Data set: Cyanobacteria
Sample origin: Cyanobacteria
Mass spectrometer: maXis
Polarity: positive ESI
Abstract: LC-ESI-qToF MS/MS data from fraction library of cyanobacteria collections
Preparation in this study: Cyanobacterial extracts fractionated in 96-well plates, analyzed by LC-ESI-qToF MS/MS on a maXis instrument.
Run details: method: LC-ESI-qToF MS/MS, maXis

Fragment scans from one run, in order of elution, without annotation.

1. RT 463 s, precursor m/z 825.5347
mz:
186.0443, 209.1526, 234.1519, 239.2371, 243.0757, 248.0904, 269.1674, 286.2548, 329.1962, 344.1889, 351.2143, 403.2391, 451.2703, 480.5628, 484.2737, 487.2827, 497.3077, 498.3092, 569.2906, 575.2810, 585.3314, 599.4700, 664.4709, 821.5071, 822.4853, 823.3900, 823.5192, 825.5303
Rel. Int.:
3, 3, 3, 4, 3, 3, 4, 3, 3, 3, 7, 3, 3, 3, 3, 4, 20, 3, 4, 12, 3, 3, 4, 6, 6, 4, 10, 100

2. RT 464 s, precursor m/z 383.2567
mz:
111.0399, 172.8579, 208.0686, 215.1026, 215.1814, 232.1429, 235.0050, 263.2122, 267.1653, 269.7059, 273.1790, 275.1915, 279.1042, 280.1691, 285.1662, 307.2314, 334.6887, 339.2111, 341.2026, 360.1793, 362.1762, 381.2395, 381.2982, 381.3409, 381.3953, 383.2545
Rel. Int.:
6, 4, 6, 4, 4, 6, 4, 4, 5, 5, 10, 4, 4, 4, 4, 5, 5, 4, 4, 6, 5, 3, 4, 4, 5, 100

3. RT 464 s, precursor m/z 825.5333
mz:
109.0587, 119.0844, 159.1156, 171.0625, 219.0521, 240.2384, 293.1290, 316.1023, 317.1753, 331.2751, 351.2081, 413.2990, 432.2598, 494.2741, 497.3047, 498.3025, 539.2864, 553.3102, 569.2986, 570.2860, 585.4591, 591.2433, 597.3318, 709.4069, 727.4597, 823.3759, 823.5145, 825.5300
Rel. Int.:
4, 5, 4, 5, 6, 4, 6, 4, 4, 5, 11, 5, 4, 4, 22, 10, 4, 5, 9, 6, 5, 4, 4, 5, 4, 7, 6, 100

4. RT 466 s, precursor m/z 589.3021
mz:
137.0716, 149.0552, 179.0719, 180.1012, 200.0915, 250.1945, 254.1067, 262.1067, 271.2113, 308.1983, 327.2378, 333.2012, 343.1516, 420.2624, 421.7568, 426.2597, 478.7443, 524.7493, 531.3574, 546.7897, 552.3274, 553.3171, 554.3497, 555.8408, 586.3785, 587.3124, 587.4832, 589.2991
Rel. Int.:
8, 7, 8, 19, 7, 7, 9, 47, 9, 8, 8, 7, 7, 8, 9, 8, 8, 8, 11, 8, 8, 11, 11, 8, 14, 13, 11, 100

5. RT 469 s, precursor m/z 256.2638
mz:
97.9654, 113.0582, 131.0869, 133.1043, 133.1548, 149.9118, 157.1914, 163.0613, 166.0814, 175.1185, 175.1528, 178.9899, 184.1384, 185.1308, 189.1682, 193.0749, 195.1361, 196.0617, 207.1720, 213.1869, 217.0397, 218.1611, 227.0595, 231.0502, 240.2668, 241.0448, 243.0666, 256.2643
Rel. Int.:
4, 4, 4, 6, 4, 3, 5, 6, 5, 6, 4, 4, 3, 4, 10, 4, 8, 3, 6, 4, 4, 4, 4, 5, 5, 4, 4, 100

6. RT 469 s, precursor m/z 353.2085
mz:
97.0986, 99.0814, 105.0684, 107.0565, 125.1006, 135.0838, 155.0976, 171.1072, 212.9952, 220.9270, 235.1698, 265.2315, 267.1641, 275.1989, 276.2096, 279.2180, 285.1747, 291.1941, 292.6950, 292.8006, 293.2118, 294.2152, 313.2824, 314.2095, 323.1584, 331.3086, 332.2256, 335.2654
Rel. Int.:
5, 5, 5, 5, 6, 5, 5, 5, 6, 4, 5, 6, 6, 4, 7, 5, 5, 14, 4, 4, 100, 27, 5, 4, 5, 5, 5, 8

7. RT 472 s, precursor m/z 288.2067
mz:
97.8824, 99.0812, 109.1003, 131.0889, 133.0993, 143.1050, 143.1407, 147.1204, 165.1590, 178.0057, 183.1347, 184.1406, 189.1628, 195.1233, 207.1724, 219.0580, 225.9059, 231.1888, 239.2025, 241.0411, 247.1624, 249.1475, 273.2094, 276.1696, 285.1660, 286.3098, 286.3554
Rel. Int.:
4, 5, 4, 3, 3, 4, 5, 4, 3, 4, 4, 3, 4, 5, 11, 3, 3, 5, 4, 3, 5, 3, 3, 3, 5, 100, 3

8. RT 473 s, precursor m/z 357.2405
mz:
93.0681, 97.0631, 129.0734, 143.0832, 145.1118, 166.0836, 184.1283, 186.1418, 187.1111, 206.1298, 212.0693, 220.9384, 229.1189, 237.1240, 239.1529, 249.1454, 257.1615, 269.1344, 289.2150, 292.1703, 299.1957, 300.1979, 313.1585, 313.2007, 328.2713, 338.3416, 355.2380, 357.2386
Rel. Int.:
16, 16, 19, 21, 15, 15, 18, 16, 28, 17, 16, 15, 30, 16, 18, 28, 15, 17, 15, 18, 39, 16, 15, 15, 19, 48, 24, 100

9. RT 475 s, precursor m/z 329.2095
mz:
135.1160, 144.9609, 146.1181, 155.1469, 161.1253, 166.0299, 172.1655, 175.0919, 179.9708, 181.0617, 183.1415, 184.0706, 201.1531, 221.9217, 248.2408, 250.1477, 262.9253, 265.8959, 267.0882, 267.1678, 271.0807, 285.1699, 287.1341, 289.2161, 294.2731, 317.2146, 327.2266, 329.2073
Rel. Int.:
7, 9, 7, 8, 7, 7, 7, 11, 8, 8, 8, 7, 7, 7, 9, 6, 8, 6, 7, 9, 7, 7, 7, 7, 7, 7, 12, 100

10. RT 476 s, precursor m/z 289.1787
mz:
107.0894, 131.0823, 133.1042, 141.1290, 144.1045, 145.1088, 149.0970, 149.1286, 156.1029, 171.1306, 180.1125, 189.1589, 204.8920, 207.1463, 207.1810, 217.1951, 235.1718, 239.2000, 248.0718, 249.1889, 273.2116, 274.2180, 275.2025, 286.2685, 286.3106, 287.3155, 287.3571, 289.1797
Rel. Int.:
6, 9, 5, 6, 5, 9, 6, 7, 5, 6, 7, 5, 5, 6, 11, 5, 14, 5, 5, 11, 12, 6, 15, 6, 21, 41, 6, 100

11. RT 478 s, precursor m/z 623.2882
mz:
95.0912, 293.2073, 312.2617, 325.1649, 351.2507, 379.0989, 459.2279, 473.1938, 473.2249, 474.2452, 487.2402, 489.2369, 500.2219, 516.2380, 517.2652, 518.2635, 525.2661, 533.2491, 544.2605, 559.0892, 561.2523, 562.2552, 563.2591, 565.2598, 573.2589, 605.2783, 621.4103, 623.2872
Rel. Int.:
4, 6, 4, 4, 8, 4, 4, 6, 4, 5, 6, 4, 5, 4, 6, 6, 4, 7, 4, 5, 66, 18, 15, 5, 6, 18, 7, 100

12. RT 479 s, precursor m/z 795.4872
mz:
173.0468, 185.0387, 195.0654, 307.1902, 313.2763, 360.1100, 366.2332, 402.2009, 422.2281, 443.1775, 444.2968, 466.5433, 469.2776, 584.3499, 617.4661, 653.3710, 654.3938, 655.3867, 667.4066, 669.3948, 693.4193, 693.4678, 747.4415, 749.4413, 750.4482, 751.4622, 793.4676, 795.4832
Rel. Int.:
9, 10, 11, 10, 15, 13, 9, 9, 10, 10, 10, 12, 19, 9, 12, 12, 10, 10, 11, 9, 18, 12, 12, 21, 20, 14, 23, 100

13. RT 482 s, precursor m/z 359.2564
mz:
111.0399, 129.0688, 131.0866, 143.0931, 145.0992, 158.9700, 160.1163, 161.1353, 169.0927, 173.0490, 185.1384, 188.1536, 225.2214, 235.1667, 280.2058, 281.1861, 293.1814, 293.2103, 299.1974, 313.1963, 315.1901, 320.2190, 321.2429, 356.1758, 357.1492, 357.2384, 357.2831, 359.2558
Rel. Int.:
7, 7, 8, 6, 6, 7, 7, 7, 7, 7, 9, 7, 8, 7, 8, 10, 8, 24, 13, 7, 6, 8, 7, 7, 7, 48, 7, 100

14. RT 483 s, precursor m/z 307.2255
mz:
115.0751, 118.8500, 121.0995, 123.1249, 169.0824, 171.0990, 172.1027, 189.1623, 202.8883, 205.1225, 207.1368, 213.0790, 247.1743, 249.1853, 251.1968, 265.9217, 267.1525, 272.2384, 283.0581, 287.1947, 288.2479, 290.8825, 304.1176, 304.6939, 305.1563, 305.2508, 305.3091, 307.2244
Rel. Int.:
3, 3, 3, 3, 3, 3, 4, 3, 3, 3, 3, 3, 3, 3, 3, 3, 3, 3, 3, 4, 3, 3, 3, 3, 23, 5, 3, 100

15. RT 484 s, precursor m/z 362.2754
mz:
105.0723, 127.0488, 149.0919, 158.9701, 179.0774, 181.0964, 206.1298, 226.9511, 239.1786, 242.2012, 249.1414, 285.2419, 293.2064, 294.2200, 303.0842, 306.9247, 328.3911, 347.2561, 359.2509, 360.1380, 360.2571, 362.2762
Rel. Int.:
25, 24, 31, 20, 27, 27, 22, 31, 21, 32, 24, 26, 55, 19, 22, 27, 24, 21, 31, 25, 59, 100

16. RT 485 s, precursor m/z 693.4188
mz:
315.1935, 357.2400, 358.2430, 359.2477, 361.2665, 469.2773, 693.4185
Rel. Int.:
4, 100, 30, 7, 3, 5, 18

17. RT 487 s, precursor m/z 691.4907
mz:
158.9650, 211.2007, 215.0385, 253.1402, 263.9101, 271.1721, 276.0539, 315.1928, 350.8936, 357.2387, 358.2435, 359.2482, 360.2462, 361.2632, 375.2408, 462.6748, 469.2803, 470.2714, 526.3190, 591.9598, 652.1490, 682.8214
Rel. Int.:
4, 3, 3, 3, 3, 3, 4, 6, 3, 100, 27, 11, 4, 3, 3, 3, 8, 4, 3, 4, 3, 3

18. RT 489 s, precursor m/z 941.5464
mz:
192.0583, 259.1505, 287.1543, 324.2213, 347.0954, 357.2360, 363.0965, 546.1252, 549.1803, 551.1455, 577.4902, 631.3357, 632.3242, 635.1002, 655.4012, 703.3513, 704.3630, 717.3578, 718.3643, 759.4199, 773.4376, 774.5088, 813.4467, 895.5115, 896.5090, 923.5329, 924.5397, 941.5439
Rel. Int.:
9, 9, 10, 12, 27, 9, 21, 9, 10, 9, 11, 21, 15, 10, 9, 15, 12, 19, 9, 14, 14, 10, 9, 12, 13, 23, 13, 100

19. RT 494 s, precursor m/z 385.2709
mz:
119.0214, 135.1158, 137.1522, 145.8149, 155.0327, 157.1012, 237.1331, 251.1493, 274.1427, 286.1937, 289.2148, 291.9728, 300.1980, 313.2076, 317.0193, 323.7086, 324.2388, 326.1983, 327.2379, 339.1744, 344.2036, 345.1711, 354.2927, 382.2726, 382.3130, 383.2536, 383.3312, 385.2708
Rel. Int.:
6, 5, 6, 6, 7, 5, 5, 7, 5, 6, 5, 5, 5, 6, 5, 6, 6, 5, 6, 7, 6, 6, 5, 6, 5, 9, 5, 100

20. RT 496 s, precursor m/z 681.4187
mz:
95.0852, 127.0398, 179.1439, 207.0995, 221.1484, 223.0703, 245.1118, 246.2004, 257.2476, 264.1236, 313.2674, 315.2785, 321.1823, 322.8607, 346.2331, 352.3962, 361.2733, 392.1306, 425.1791, 470.2610, 475.3716, 476.3396, 497.3048, 498.3219, 519.4158, 552.1406, 559.1913, 681.4136
Rel. Int.:
8, 10, 8, 7, 8, 7, 8, 8, 7, 7, 7, 8, 7, 8, 7, 7, 9, 9, 11, 9, 7, 10, 26, 7, 8, 7, 9, 100

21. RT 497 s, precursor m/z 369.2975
mz:
143.0882, 159.0552, 172.8817, 186.1524, 188.1125, 195.0815, 247.2067, 281.1822, 285.0164, 288.9169, 293.2132, 301.1692, 315.6847, 317.2070, 321.1107, 323.2289, 327.1827, 367.2039, 367.2556, 367.2868, 367.3374, 369.2976
Rel. Int.:
9, 8, 9, 9, 9, 9, 10, 15, 7, 9, 12, 6, 8, 7, 7, 8, 8, 8, 8, 9, 8, 100

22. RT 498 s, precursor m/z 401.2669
mz:
93.0680, 109.0295, 124.0872, 134.1091, 137.0589, 151.1080, 152.0832, 184.0919, 193.1323, 195.0787, 196.1029, 220.1461, 231.1335, 234.1757, 235.1273, 267.1690, 269.1896, 272.1732, 287.1977, 301.2139, 313.1774, 315.2253, 316.1339, 325.2107, 354.7197, 395.7167, 399.2627, 401.2649
Rel. Int.:
6, 9, 7, 5, 6, 7, 8, 5, 6, 6, 5, 5, 13, 6, 11, 5, 5, 10, 5, 5, 6, 5, 5, 7, 6, 6, 9, 100

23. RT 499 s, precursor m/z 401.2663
mz:
137.0560, 192.1147, 193.1161, 205.1227, 231.1337, 232.1433, 235.1291, 241.1062, 243.1332, 271.1675, 272.1749, 273.1783, 284.1374, 287.1653, 289.1754, 301.1742, 304.1623, 313.1769, 314.1835, 315.1852, 325.2124, 330.1794, 359.2180, 360.2213, 383.2543, 384.2684, 399.2459, 401.2645
Rel. Int.:
7, 15, 7, 7, 22, 10, 10, 7, 7, 10, 54, 14, 8, 10, 10, 10, 12, 96, 14, 7, 9, 7, 11, 11, 16, 9, 9, 100

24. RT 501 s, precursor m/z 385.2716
mz:
105.0703, 107.0542, 135.0789, 138.0955, 141.9693, 145.0854, 168.0076, 171.1147, 173.0988, 198.0756, 207.1110, 215.1086, 263.1220, 289.1778, 306.8131, 307.6922, 313.2219, 325.2746, 330.3290, 345.1514, 349.1763, 359.2170, 370.2079, 381.2385, 381.2923, 382.2682, 383.2584, 385.2709
Rel. Int.:
6, 5, 5, 5, 6, 5, 7, 8, 5, 5, 6, 8, 6, 5, 6, 6, 6, 5, 9, 5, 5, 7, 5, 5, 7, 11, 25, 100

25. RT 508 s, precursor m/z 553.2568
mz:
124.9915, 142.9370, 174.0273, 189.1626, 218.1140, 227.1254, 237.1367, 263.1289, 278.1415, 278.1733, 288.9297, 298.1696, 313.2706, 346.8859, 362.1733, 384.2581, 395.9673, 419.1765, 420.2023, 473.3268, 502.8780, 525.5123, 535.3942, 538.4007, 542.8799, 551.3362, 551.4453, 553.2563
Rel. Int.:
3, 4, 3, 4, 4, 3, 4, 3, 4, 4, 3, 3, 4, 4, 4, 3, 4, 4, 3, 3, 3, 4, 3, 3, 4, 4, 4, 100

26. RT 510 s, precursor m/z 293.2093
mz:
82.0964, 117.9190, 123.1183, 129.0735, 133.1293, 140.1047, 145.0903, 146.8913, 158.9619, 160.1315, 168.9789, 226.9472, 235.1242, 235.1598, 249.1446, 250.8469, 252.1440, 256.1892, 271.1297, 273.2168, 284.0031, 285.1143, 291.1271, 291.1571, 291.1962, 293.2090
Rel. Int.:
3, 3, 4, 3, 3, 3, 5, 4, 16, 9, 4, 4, 3, 4, 4, 3, 5, 3, 6, 6, 3, 3, 3, 5, 5, 100

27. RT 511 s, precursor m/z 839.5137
mz:
181.0441, 226.9524, 315.1076, 332.1930, 373.1129, 377.2690, 401.1321, 423.2717, 457.1983, 497.3048, 498.3183, 549.2538, 569.3286, 583.3405, 639.4095, 669.4210, 672.4095, 681.4160, 682.4251, 735.4585, 736.4703, 737.4462, 793.4643, 805.5114, 806.5164, 835.4855, 837.4904, 839.5140
Rel. Int.:
11, 15, 12, 10, 14, 9, 8, 7, 9, 25, 8, 8, 18, 8, 14, 14, 8, 11, 8, 42, 14, 9, 8, 25, 19, 7, 9, 100

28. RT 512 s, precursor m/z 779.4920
mz:
109.1008, 127.0378, 143.0791, 159.0683, 165.0904, 173.1646, 187.1154, 259.1605, 273.1360, 313.2761, 333.2056, 334.2043, 389.3031, 395.0017, 442.8741, 453.2109, 469.2818, 493.4041, 551.2808, 552.2693, 576.4489, 599.4461, 601.4503, 617.4351, 624.8516, 682.4226, 747.5189, 779.4902
Rel. Int.:
4, 4, 3, 4, 3, 4, 4, 4, 4, 7, 4, 5, 4, 4, 4, 5, 29, 4, 7, 7, 4, 6, 4, 5, 4, 4, 4, 100

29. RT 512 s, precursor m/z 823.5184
mz:
148.1145, 181.0432, 247.1230, 261.1506, 263.1128, 288.9313, 329.1604, 341.2529, 350.9117, 385.1732, 440.9809, 497.3120, 498.3148, 553.2507, 587.2593, 640.4338, 669.4156, 681.4211, 682.4178, 683.4305, 719.4677, 777.4775, 778.4762, 805.5110, 806.5127, 813.4348, 821.5013, 823.5179
Rel. Int.:
8, 8, 8, 8, 8, 10, 8, 8, 9, 8, 8, 21, 16, 12, 10, 12, 11, 48, 17, 12, 11, 9, 17, 14, 13, 9, 10, 100

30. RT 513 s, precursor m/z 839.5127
mz:
243.0853, 301.0910, 313.2727, 315.1049, 373.1063, 374.1128, 429.1664, 471.2210, 497.3101, 498.3206, 549.2585, 569.3334, 570.3313, 588.3211, 611.3795, 639.3987, 669.4134, 673.3964, 682.4242, 735.4672, 736.4709, 737.4625, 775.4433, 794.4850, 805.5043, 806.5097, 837.5247, 839.5150
Rel. Int.:
9, 14, 7, 10, 16, 8, 11, 10, 31, 10, 12, 15, 8, 10, 9, 10, 11, 8, 8, 28, 10, 8, 8, 13, 49, 22, 12, 100

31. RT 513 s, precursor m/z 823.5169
mz:
171.0994, 285.2447, 302.1917, 309.2203, 347.1790, 349.1937, 382.1469, 443.2993, 479.1292, 497.3095, 565.1619, 569.3298, 569.4516, 581.4195, 681.4243, 682.4225, 684.4343, 694.4640, 736.4653, 747.4672, 777.4908, 778.4888, 779.4789, 805.5121, 806.5038, 820.6538, 821.5021, 823.5176
Rel. Int.:
10, 9, 9, 9, 9, 9, 8, 8, 8, 14, 8, 13, 9, 9, 34, 30, 10, 12, 16, 11, 50, 25, 11, 16, 16, 9, 16, 100

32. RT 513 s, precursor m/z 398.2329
mz:
107.0853, 131.0596, 162.0515, 181.0834, 184.0196, 221.0780, 231.9042, 262.0810, 269.1122, 273.2316, 278.0985, 279.1956, 287.3235, 321.2402, 321.3009, 322.2417, 323.2444, 331.1638, 331.1892, 349.1816, 350.2147, 357.1919, 357.2442, 367.1828, 369.7099, 373.1823, 381.2099, 396.3835
Rel. Int.:
7, 8, 6, 7, 7, 6, 7, 7, 6, 9, 8, 7, 6, 100, 7, 29, 8, 12, 7, 12, 7, 10, 9, 6, 8, 6, 8, 9

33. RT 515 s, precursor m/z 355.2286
mz:
126.1108, 131.0252, 137.1314, 154.0285, 179.0376, 193.1576, 195.0735, 211.1113, 234.1001, 236.1629, 237.1487, 243.0973, 248.1545, 260.1703, 263.1331, 290.7063, 295.1648, 295.2811, 298.1847, 309.6644, 314.1703, 317.2253, 331.1777, 335.2281, 335.2864, 336.2893, 353.2612, 355.2279
Rel. Int.:
5, 6, 4, 4, 5, 5, 4, 4, 4, 5, 5, 5, 8, 5, 8, 4, 4, 5, 5, 5, 5, 8, 4, 4, 8, 4, 5, 100

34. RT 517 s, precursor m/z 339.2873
mz:
68.9442, 109.1043, 110.0667, 123.1159, 135.1165, 147.1187, 161.1325, 163.1116, 167.1520, 179.1454, 185.0407, 201.2189, 211.1454, 211.1686, 229.9979, 260.2114, 267.0778, 268.2695, 277.2180, 278.2195, 295.1504, 295.2246, 297.2294, 336.7764, 337.0987, 337.2153, 337.2724, 339.2859
Rel. Int.:
3, 3, 3, 4, 8, 3, 3, 3, 3, 7, 3, 3, 3, 3, 3, 4, 4, 3, 25, 8, 3, 4, 4, 3, 3, 8, 3, 100

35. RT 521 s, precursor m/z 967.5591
mz:
158.9653, 185.0386, 226.9574, 288.9291, 301.1269, 301.2063, 313.2928, 325.1826, 347.1936, 416.1084, 418.8816, 498.3140, 645.4643, 659.3526, 659.4074, 702.8745, 704.7224, 707.5621, 715.9136, 725.3427, 731.3041, 781.2590, 805.5148, 808.4304, 817.7539, 919.0074, 933.3004, 967.5591
Rel. Int.:
8, 8, 9, 14, 9, 9, 12, 8, 7, 8, 8, 9, 9, 11, 8, 8, 9, 9, 11, 9, 8, 8, 9, 8, 10, 8, 7, 100

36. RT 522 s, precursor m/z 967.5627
mz:
264.9299, 288.9311, 300.2468, 360.1913, 362.9234, 411.2026, 425.0789, 426.2983, 453.3357, 481.2873, 527.3887, 546.3070, 593.2785, 603.5113, 604.4601, 606.2228, 617.0356, 643.3069, 659.3616, 678.3058, 696.8566, 708.3879, 711.3254, 832.8179, 924.6082, 947.8932, 964.6754, 967.5626
Rel. Int.:
8, 10, 10, 8, 12, 8, 9, 7, 8, 7, 9, 8, 8, 7, 9, 8, 8, 8, 21, 7, 9, 8, 12, 7, 8, 7, 7, 100

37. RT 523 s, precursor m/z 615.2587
mz:
97.0631, 158.9626, 194.9289, 203.0896, 226.9451, 235.1424, 238.9478, 262.9219, 274.9937, 286.9081, 288.9240, 321.2442, 414.8745, 415.2800, 500.2787, 510.2016, 511.1974, 521.1818, 525.2286, 538.8755, 539.2405, 540.2462, 541.2416, 542.2410, 583.2380, 612.3673, 613.5203, 615.2545
Rel. Int.:
7, 8, 7, 8, 8, 9, 11, 8, 8, 8, 9, 29, 8, 12, 7, 8, 8, 8, 9, 8, 100, 21, 13, 8, 9, 8, 7, 27

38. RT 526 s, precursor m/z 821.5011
mz:
186.0686, 246.1320, 291.1577, 301.0910, 313.2663, 317.0906, 347.1747, 377.2795, 425.1834, 471.2220, 497.3068, 498.3269, 506.2928, 513.2663, 560.4633, 568.8666, 569.3342, 611.3796, 622.5049, 681.4197, 682.4196, 683.4199, 718.5831, 747.4659, 775.4541, 804.4812, 819.3132, 821.5031
Rel. Int.:
6, 6, 6, 6, 6, 6, 6, 6, 9, 7, 7, 8, 6, 7, 6, 6, 11, 11, 6, 19, 13, 8, 6, 7, 13, 10, 6, 100

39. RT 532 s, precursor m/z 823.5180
mz:
301.0912, 313.2700, 315.1060, 373.1064, 465.2200, 469.2844, 497.3094, 498.3112, 565.2633, 569.3294, 680.4398, 681.4183, 682.4189, 683.4259, 695.4359, 696.4406, 697.4418, 721.4500, 722.4499, 775.4565, 776.4620, 777.4716, 778.4777, 789.4974, 805.5031, 806.5156, 821.4982, 823.5140
Rel. Int.:
8, 4, 6, 6, 4, 5, 19, 7, 4, 9, 5, 31, 17, 4, 6, 4, 4, 11, 6, 15, 6, 10, 5, 4, 5, 4, 77, 100

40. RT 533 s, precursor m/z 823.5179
mz:
266.1265, 289.1679, 344.1852, 347.1807, 373.1088, 402.2925, 464.3464, 475.3505, 497.3071, 498.3172, 549.3439, 611.3718, 681.4183, 682.4235, 684.4296, 697.4301, 721.4519, 722.4564, 737.4711, 775.4565, 776.5106, 786.4794, 805.5087, 819.4765, 820.4910, 821.4987, 821.5729, 823.5173
Rel. Int.:
5, 5, 5, 7, 6, 5, 6, 6, 33, 23, 5, 6, 29, 13, 6, 7, 18, 5, 7, 7, 5, 5, 7, 7, 6, 48, 6, 100

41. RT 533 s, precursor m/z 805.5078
mz:
123.0809, 219.1084, 233.1146, 285.2321, 295.1961, 296.1952, 331.2166, 346.2188, 379.2782, 380.3201, 401.2653, 406.1415, 497.3157, 549.2753, 550.2806, 551.4307, 552.4376, 625.3884, 625.4431, 655.2996, 681.4301, 695.4322, 715.4553, 721.4349, 757.4463, 803.4947, 803.5916, 805.5087
Rel. Int.:
11, 13, 9, 9, 10, 10, 10, 10, 21, 20, 17, 9, 27, 10, 11, 26, 15, 9, 9, 11, 15, 15, 9, 10, 9, 11, 11, 100

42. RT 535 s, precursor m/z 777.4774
mz:
98.1052, 134.0657, 211.2139, 214.1351, 259.0482, 273.1866, 285.2441, 302.2330, 331.1871, 335.2211, 417.2498, 419.2808, 419.3215, 437.1859, 469.2766, 470.2786, 476.3839, 539.9162, 541.2983, 549.2684, 550.2635, 551.2840, 599.4214, 601.4503, 611.4012, 669.4050, 775.4800, 777.4745
Rel. Int.:
2, 2, 1, 2, 2, 2, 2, 2, 3, 2, 2, 2, 2, 2, 16, 10, 2, 2, 2, 6, 2, 2, 2, 3, 2, 2, 2, 100

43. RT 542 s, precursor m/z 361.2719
mz:
98.9744, 158.9691, 205.1598, 226.9505, 268.1008, 282.1819, 283.1622, 285.2893, 289.0428, 303.2390, 317.2113, 319.2313, 320.2241, 321.2134, 328.2654, 339.2301, 340.2645, 341.3050, 341.3593, 343.1886, 349.0723, 359.2591, 361.2712
Rel. Int.:
5, 4, 5, 9, 5, 5, 4, 4, 4, 3, 5, 5, 4, 9, 5, 4, 6, 4, 6, 4, 5, 12, 100

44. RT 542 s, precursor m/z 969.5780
mz:
257.0628, 313.2693, 359.0967, 363.0851, 463.1410, 477.1617, 535.1665, 556.3372, 577.2180, 579.2343, 619.2599, 641.4153, 659.3734, 731.3772, 745.3874, 773.4253, 787.4335, 788.4355, 801.4654, 802.4595, 841.4934, 842.5002, 860.4994, 882.5242, 923.5282, 925.5642, 951.5739, 969.5746
Rel. Int.:
8, 8, 11, 17, 12, 9, 14, 8, 9, 7, 7, 8, 22, 28, 11, 12, 15, 8, 14, 7, 11, 10, 7, 9, 8, 7, 11, 100

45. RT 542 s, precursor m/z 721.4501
mz:
133.1041, 147.0795, 203.0529, 220.0845, 226.9577, 239.2250, 247.1351, 288.9581, 313.3278, 334.1978, 348.2064, 359.2551, 361.2790, 386.2755, 430.9167, 439.2728, 441.3733, 450.2519, 465.2036, 466.2221, 497.3083, 498.3113, 503.3150, 583.3973, 631.8597, 672.0073, 717.5167, 721.4487
Rel. Int.:
5, 4, 9, 4, 4, 4, 6, 4, 4, 4, 4, 6, 8, 6, 4, 4, 4, 4, 12, 7, 28, 14, 4, 4, 4, 4, 4, 100

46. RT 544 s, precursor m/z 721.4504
mz:
171.1173, 187.0090, 203.1464, 226.9550, 239.2323, 247.8834, 320.2238, 327.2526, 368.2234, 369.2246, 375.3105, 385.2675, 438.2762, 449.8969, 465.2070, 497.3080, 498.3226, 517.3952, 524.3078, 539.4579, 566.0315, 566.8738, 576.3667, 582.0278, 584.8832, 719.7943, 719.8370, 721.4481
Rel. Int.:
4, 5, 4, 5, 7, 4, 5, 4, 5, 5, 4, 8, 4, 4, 11, 25, 7, 4, 4, 4, 4, 4, 4, 4, 4, 4, 5, 100

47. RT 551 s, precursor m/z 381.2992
mz:
109.1009, 110.1003, 139.0348, 148.0827, 158.1907, 220.2172, 221.1129, 226.9480, 245.0807, 249.1425, 301.2075, 312.1942, 313.2069, 315.2290, 331.2173, 332.7728, 339.1745, 341.1823, 350.7730, 351.7652, 357.2959, 358.6966, 359.7603, 364.2813, 365.3380, 366.1449, 379.2818, 381.2976
Rel. Int.:
8, 3, 3, 3, 3, 3, 3, 4, 3, 4, 5, 3, 7, 3, 4, 4, 3, 4, 3, 3, 3, 3, 3, 4, 4, 3, 10, 100

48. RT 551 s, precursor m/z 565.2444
mz:
155.9808, 157.1037, 166.0605, 184.0704, 226.9534, 237.9521, 292.9225, 301.2043, 362.9280, 406.2095, 432.2268, 434.2482, 451.6967, 452.2169, 477.2005, 477.2639, 493.2570, 503.2439, 504.2410, 517.2003, 521.2543, 523.2554, 523.3328, 537.2513, 562.3688, 563.3236, 563.4412, 565.2433
Rel. Int.:
7, 7, 6, 6, 12, 6, 6, 6, 11, 8, 8, 7, 6, 8, 6, 12, 12, 18, 12, 7, 13, 6, 8, 16, 7, 9, 6, 100

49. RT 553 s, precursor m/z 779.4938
mz:
109.0671, 156.0440, 185.0382, 211.2021, 226.9528, 250.0501, 279.0978, 301.0946, 301.1744, 315.1055, 373.1068, 385.1864, 423.3387, 451.3376, 469.2737, 470.2785, 471.2215, 512.3243, 541.3022, 552.2720, 569.3187, 627.3696, 641.1479, 644.3746, 693.4246, 762.4770, 777.4579, 779.4895
Rel. Int.:
9, 8, 10, 9, 14, 10, 9, 27, 13, 10, 14, 23, 9, 8, 15, 11, 15, 8, 14, 11, 9, 10, 8, 11, 11, 15, 13, 100

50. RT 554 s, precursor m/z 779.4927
mz:
145.0494, 185.0442, 201.0428, 243.0840, 285.2437, 301.0889, 302.0916, 313.2747, 315.1103, 373.1110, 385.1818, 395.2426, 429.1802, 457.2029, 469.2781, 541.2972, 542.3016, 543.2950, 560.2766, 611.3792, 612.3851, 641.3848, 642.3886, 644.3755, 761.4800, 762.4847, 763.4852, 779.4902
Rel. Int.:
4, 4, 4, 6, 4, 6, 7, 4, 5, 14, 4, 5, 5, 5, 15, 11, 4, 5, 5, 5, 6, 6, 5, 7, 10, 8, 8, 100

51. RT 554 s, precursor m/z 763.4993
mz:
101.0200, 186.9899, 220.9325, 226.9508, 229.2112, 243.9418, 285.2425, 313.2726, 336.2817, 349.1425, 355.2563, 365.1404, 367.2463, 406.2213, 462.4609, 466.5312, 469.2779, 470.2803, 480.5534, 492.8683, 494.2920, 535.2889, 536.2915, 536.4205, 700.7856, 721.4395, 760.4772, 763.4974
Rel. Int.:
6, 5, 5, 11, 5, 5, 7, 6, 5, 6, 5, 5, 6, 6, 5, 5, 26, 10, 5, 5, 5, 7, 9, 5, 5, 5, 7, 100
